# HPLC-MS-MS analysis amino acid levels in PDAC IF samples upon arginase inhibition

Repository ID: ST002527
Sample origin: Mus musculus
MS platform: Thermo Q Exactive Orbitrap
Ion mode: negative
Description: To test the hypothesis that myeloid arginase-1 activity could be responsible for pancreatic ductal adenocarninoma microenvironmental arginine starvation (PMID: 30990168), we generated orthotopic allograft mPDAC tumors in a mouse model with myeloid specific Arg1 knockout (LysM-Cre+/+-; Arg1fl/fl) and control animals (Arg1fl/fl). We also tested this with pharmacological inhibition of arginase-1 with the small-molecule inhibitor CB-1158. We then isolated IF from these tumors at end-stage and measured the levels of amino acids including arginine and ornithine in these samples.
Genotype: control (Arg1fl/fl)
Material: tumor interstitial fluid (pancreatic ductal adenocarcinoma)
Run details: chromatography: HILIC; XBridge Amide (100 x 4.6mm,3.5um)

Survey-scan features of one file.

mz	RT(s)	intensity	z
268.7788	789	5.5e4	-
178.8402	789	4.3e4	-
227.9997	789	1.8e4	-
272.7755	789	1.6e4	-
87.0090	790	3.8e5	-
114.9362	790	5.5e4	-
126.9051	792	2.3e5	-
92.0345	792	1.1e5	-
142.9986	792	5.1e4	-
194.9556	792	1.6e4	-
111.0200	793	5.6e5	-
178.8434	793	7.8e4	-
89.0355	793	5.6e4	-
88.8497	793	5.4e4	-
270.7784	793	5.0e4	-
89.2010	793	3.9e4	-
80.9171	793	2.0e4	-
294.0284	793	1.5e4	-
371.0062	793	1.5e4	-
61.0202	795	3.4e4	-
254.0153	795	2.8e4	-
119.0307	795	2.2e4	-
332.9513	795	2.0e4	-
89.0151	797	5.8e4	-
60.0198	797	2.9e4	-
78.9192	797	1.7e4	-
89.0346	798	4.7e4	-
88.6344	798	3.4e4	-
121.0126	798	2.4e4	-
260.9524	798	1.5e4	-
89.0338	800	6.4e4	-
135.0310	800	3.0e4	-
200.9858	800	2.1e4	-
103.0400	801	6.4e5	-
176.8434	801	1.0e5	-
180.8404	801	6.0e4	-
139.0232	801	3.1e4	-
61.9899	801	2.2e4	-
135.0759	801	1.7e4	-
155.0081	803	1.8e4	-
236.9528	804	4.1e4	-
121.0135	804	1.9e4	-
130.0924	804	1.6e4	-
329.9587	806	1.8e4	-
98.9667	807	4.0e5	-
75.0089	807	3.8e5	-
252.9784	807	2.0e5	-
89.0471	807	1.0e5	-
286.9119	807	9.7e4	-
320.0477	807	5.0e4	-
154.9951	807	1.7e4	-
278.0005	809	1.1e5	-
89.1128	809	7.7e4	-
235.9535	809	7.1e4	-
330.9558	809	4.4e4	-
89.2001	809	3.9e4	-
251.9805	809	3.9e4	-
61.0201	809	3.7e4	-
60.0198	809	2.8e4	-
355.9779	809	1.9e4	-
89.0064	809	1.8e4	-
121.0295	810	6.6e5	-
250.9815	810	5.5e5	-
293.0285	810	1.4e5	-
295.0255	810	6.4e4	-
328.9592	810	6.2e4	-
140.9863	810	2.1e4	-
111.0200	812	5.5e5	-
137.1046	812	5.4e5	-
313.9310	812	2.4e4	-
119.0314	812	1.9e4	-
87.0091	813	4.7e5	-
89.0217	815	2.1e5	-
130.0510	815	1.4e5	-
155.0084	815	1.7e4	-
320.9970	815	1.6e4	-
85.0047	815	1.5e4	-
89.0147	816	5.0e4	-
156.9843	816	2.6e4	-
198.9755	816	2.3e4	-
130.0605	816	1.9e4	-
137.1046	818	5.0e5	-
89.0022	818	1.1e5	-
141.0115	818	4.3e4	-
315.0415	818	4.0e4	-
103.0400	819	6.4e5	-
111.0200	819	5.4e5	-
313.0040	819	1.8e4	-
135.0312	821	2.7e4	-
89.0471	823	1.1e5	-
88.9373	824	4.7e4	-
396.9835	824	1.6e4	-
89.0346	826	6.1e4	-
130.0601	826	1.8e4	-
294.0286	827	1.8e4	-
89.0016	829	1.2e5	-
125.9002	829	5.5e4	-
119.0306	829	2.7e4	-
121.0295	830	6.7e5	-
111.0200	830	5.6e5	-
156.9854	830	2.2e4	-
98.9667	832	4.6e5	-
89.0024	832	9.0e4	-
122.0248	832	6.8e4	-
135.0312	832	3.0e4	-
141.0245	832	1.7e4	-
87.0091	833	6.0e5	-
89.2006	833	6.9e4	-
88.8491	833	5.6e4	-
114.9362	833	4.2e4	-
182.8371	833	1.9e4	-
88.8503	835	2.3e4	-
294.9421	836	2.4e4	-
144.0303	836	1.8e4	-
174.9622	836	1.5e4	-
75.0089	838	4.6e5	-
74.0249	838	4.1e5	-
135.0314	838	3.5e4	-
130.0823	838	1.6e4	-
336.9712	838	1.5e4	-
398.0321	838	1.5e4	-
89.0218	839	2.6e5	-
130.0510	839	1.5e5	-
89.0474	839	1.2e5	-
125.9002	839	4.5e4	-
142.9986	839	4.4e4	-
61.9865	839	2.6e4	-
311.1687	839	1.9e4	-
92.0346	841	1.6e5	-
89.1127	841	8.1e4	-
114.9363	841	4.4e4	-
119.0306	841	3.1e4	-
140.9863	841	2.6e4	-
154.9952	841	1.8e4	-
227.9997	841	1.5e4	-
121.0295	843	6.5e5	-
137.1046	843	5.0e5	-
61.0201	843	3.5e4	-
119.0314	843	2.4e4	-
98.9667	846	4.3e5	-
61.9753	847	1.5e4	-
137.1045	849	4.4e5	-
155.0075	850	1.8e4	-
60.0198	855	2.8e4	-
121.0139	855	1.8e4	-
167.0235	857	1.5e4	-
88.8503	858	2.8e4	-
156.0303	860	1.6e4	-
98.9667	861	4.8e5	-
96.9601	861	1.5e4	-
89.0026	863	1.1e5	-
156.9845	864	2.4e4	-
75.0089	866	4.7e5	-
89.0219	867	3.1e5	-
89.0475	867	1.2e5	-
89.0341	867	5.5e4	-
135.0313	867	3.4e4	-
119.0304	867	2.8e4	-
88.9361	869	7.6e4	-
114.9362	869	3.9e4	-
105.9604	869	1.6e4	-
92.0345	870	1.8e5	-
268.7788	870	8.8e4	-
89.0145	872	5.0e4	-
60.0196	872	3.1e4	-
227.9899	872	1.9e4	-
98.9667	873	5.4e5	1
270.7784	873	8.1e4	-
362.7145	873	2.3e4	-
360.7149	873	1.9e4	-
294.9418	873	1.5e4	-
88.8488	875	4.1e4	-
272.7755	875	2.9e4	-
89.0343	878	8.8e4	-
114.9362	878	4.7e4	-
215.0147	878	1.6e4	-
129.0558	879	4.0e5	-
74.0249	879	3.3e5	-
89.0151	881	8.2e4	-
122.0248	881	7.1e4	-
279.9969	881	2.6e4	-
75.0089	883	5.1e5	1
92.0345	889	1.9e5	-
89.0352	892	7.2e4	-
98.9667	893	5.7e5	-
